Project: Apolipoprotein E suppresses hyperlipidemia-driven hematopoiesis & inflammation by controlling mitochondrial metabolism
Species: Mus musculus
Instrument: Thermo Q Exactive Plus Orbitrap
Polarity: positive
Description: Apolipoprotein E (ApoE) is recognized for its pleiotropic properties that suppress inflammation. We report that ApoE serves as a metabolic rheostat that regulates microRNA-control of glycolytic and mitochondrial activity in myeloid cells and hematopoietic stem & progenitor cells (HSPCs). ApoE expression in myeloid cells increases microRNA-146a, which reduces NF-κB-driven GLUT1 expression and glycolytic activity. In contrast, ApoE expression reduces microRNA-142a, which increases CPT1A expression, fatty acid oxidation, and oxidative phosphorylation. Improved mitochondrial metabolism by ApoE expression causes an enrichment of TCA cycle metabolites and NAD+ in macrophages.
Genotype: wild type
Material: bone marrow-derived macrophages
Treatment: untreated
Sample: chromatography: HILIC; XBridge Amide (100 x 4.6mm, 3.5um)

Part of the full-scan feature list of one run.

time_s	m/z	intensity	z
514	798.7319	4.1e5	-
514	121.0162	3.7e5	-
514	114.8887	3.5e5	-
514	587.9030	3.4e5	-
514	676.7111	3.1e5	-
514	112.9010	2.9e5	-
514	776.6850	2.8e5	-
514	138.9326	2.7e5	-
514	77.9263	2.7e5	-
514	80.9867	2.6e5	-
514	114.8964	2.6e5	-
514	79.9928	2.5e5	-
514	198.9593	2.5e5	-
514	98.0002	2.2e5	-
514	680.7050	2.1e5	-
514	294.8337	2.0e5	-
514	156.0785	1.9e5	-
514	728.7958	1.6e5	-
514	114.8984	1.5e5	-
514	296.9269	1.4e5	-
514	303.9383	1.3e5	-
514	539.8133	1.3e5	-
515	238.9132	1.6e6	-
515	136.9455	1.5e6	-
515	336.8895	1.4e6	-
515	487.9285	1.1e6	1
515	410.8215	8.4e5	-
515	726.7985	6.4e5	-
515	434.8664	6.0e5	-
515	580.7329	5.7e5	-
515	220.9012	5.6e5	-
515	800.7305	5.5e5	-
515	532.8443	5.1e5	-
515	114.8897	4.6e5	-
515	683.8803	4.3e5	-
515	136.9572	3.7e5	-
515	114.8972	3.7e5	-
515	240.8830	3.5e5	-
515	136.9207	3.5e5	-
515	136.9987	3.4e5	-
515	465.8816	3.3e5	-
515	659.8368	2.5e5	-
515	661.8346	2.4e5	-
515	685.8788	2.2e5	-
515	416.8550	2.0e5	-
515	290.7976	1.7e5	-
515	271.9257	1.7e5	-
515	112.9094	1.6e5	-
515	242.8805	1.6e5	-
515	165.9303	1.5e5	-
515	778.6825	1.4e5	-
515	439.8396	1.4e5	-
517	264.9275	1.4e6	-
517	382.7817	1.4e6	-
517	724.8003	1.3e6	-
517	362.9041	9.0e5	-
517	480.7587	8.7e5	-
517	702.7535	8.4e5	-
517	700.7554	8.3e5	-
517	208.0135	6.7e5	-
517	278.9514	6.2e5	-
517	822.7763	6.1e5	-
517	606.7755	5.1e5	-
517	348.8886	4.7e5	-
517	392.9055	4.6e5	-
517	561.8607	3.7e5	-
517	630.8202	3.5e5	-
517	266.9254	3.4e5	-
517	376.9286	3.4e5	-
517	774.6862	3.1e5	-
517	338.8597	3.0e5	-
517	704.7519	2.8e5	-
517	136.9596	2.7e5	-
517	267.1105	2.5e5	-
517	282.9798	2.5e5	-
517	460.8808	2.5e5	-
517	582.7306	2.4e5	-
517	320.8763	2.4e5	-
517	558.8573	2.0e5	-
517	340.8571	2.0e5	-
517	490.8826	2.0e5	-
517	314.8424	1.9e5	-
517	324.8440	1.7e5	-
517	802.7272	1.7e5	-
517	554.6906	1.5e5	-
517	335.8681	1.4e5	-
519	250.9117	4.2e5	-
519	154.9329	4.2e5	-
519	245.1146	2.2e5	-
519	221.9564	1.3e5	-
520	392.8498	1.4e6	-
520	116.0706	1.3e6	-
520	167.0484	1.3e6	-
520	268.8311	1.2e6	-
520	270.8286	1.2e6	-
520	276.0008	8.8e5	-
520	294.1544	8.0e5	-
520	296.8708	6.4e5	-
522	143.0484	1.4e6	-
522	161.9926	1.4e6	-
